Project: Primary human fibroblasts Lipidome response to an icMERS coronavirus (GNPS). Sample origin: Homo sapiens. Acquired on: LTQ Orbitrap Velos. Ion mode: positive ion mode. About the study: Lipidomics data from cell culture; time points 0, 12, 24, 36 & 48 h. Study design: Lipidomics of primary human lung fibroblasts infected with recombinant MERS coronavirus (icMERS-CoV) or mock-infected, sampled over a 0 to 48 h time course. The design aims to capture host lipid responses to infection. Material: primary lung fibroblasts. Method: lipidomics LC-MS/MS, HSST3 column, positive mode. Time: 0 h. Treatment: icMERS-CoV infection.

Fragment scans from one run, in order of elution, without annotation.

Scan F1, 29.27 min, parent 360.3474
115.0209:100 305.1352:99 343.1938:86 342.3443:51 191.0722:20 85.1178:16 325.2533:16 307.1174:15 319.2784:15 192.1392:11 263.0925:10 111.1242:9 300.3522:9 151.1465:8

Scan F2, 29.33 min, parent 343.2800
325.3086:100 231.2112:68 119.0662:30 326.1933:11 301.3238:9 243.2146:7 101.0383:7 255.1206:7 287.3176:6 307.1911:6 269.3247:5 297.2978:5 240.2563:5 217.2000:4

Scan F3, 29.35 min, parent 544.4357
527.5470:100 526.5426:71 509.3724:25 485.3483:20 484.2977:18 459.0005:16 355.3304:16 383.4741:14 417.2178:14 519.5515:12 431.5266:12 488.4562:11 381.2868:10 457.3476:10

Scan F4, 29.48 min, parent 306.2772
288.3399:100 289.2469:68 271.2068:24 193.1948:17 243.2554:16 260.3206:10 246.1826:8 135.1038:8 248.1368:8 178.1464:8 180.1870:8 123.1394:7 191.1455:7 151.9417:7

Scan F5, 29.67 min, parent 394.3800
376.3325:100 377.3166:68 358.4336:12 335.3437:11 151.1544:10 359.2812:9 307.1469:8 362.3929:8 350.2050:7 336.3426:6 338.3564:6 234.0901:6 339.2221:6 165.1015:6

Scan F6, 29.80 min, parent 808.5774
199.1684:100 227.1997:96 184.0726:14 255.2307:4 171.1371:3 111.0439:2 155.0697:1 99.0435:1

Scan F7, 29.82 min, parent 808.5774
227.1525:100 199.0712:73 791.7111:54 790.9928:14 255.2117:9 749.6423:7 459.3097:6 487.4017:6 184.0940:4 721.7867:3 623.6240:3 723.2496:3 790.1774:3 637.3903:2

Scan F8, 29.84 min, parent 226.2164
167.0918:100 166.1394:46 208.1351:42 209.1306:26 150.1595:24 86.1233:20 100.1271:15 168.0942:8 135.9907:7 180.1726:7 192.2141:6 165.2029:6 126.1421:4 122.0819:3

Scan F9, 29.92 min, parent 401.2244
345.2052:100 383.4103:15 346.2769:8 384.4052:5 312.3282:5 382.6724:5 341.3531:3 355.2601:2 233.2734:2 289.2525:2 301.2823:2 327.1877:2 366.4313:2 201.1954:2

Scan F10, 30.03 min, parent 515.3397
459.2640:100 441.2539:33 403.2022:20 347.1403:4 385.1917:4 497.3146:4

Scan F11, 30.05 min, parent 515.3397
459.3001:100 441.3192:19 497.3575:12 498.3255:5 457.3729:2 460.1472:2 455.2552:2

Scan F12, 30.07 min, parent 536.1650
299.0610:100 281.0504:58 149.0444:47 415.0353:46 344.9753:20 359.0275:16 167.0549:15 221.0835:10 223.0628:10 341.0168:8 239.0941:7 326.9643:4 225.0422:4 503.1053:3
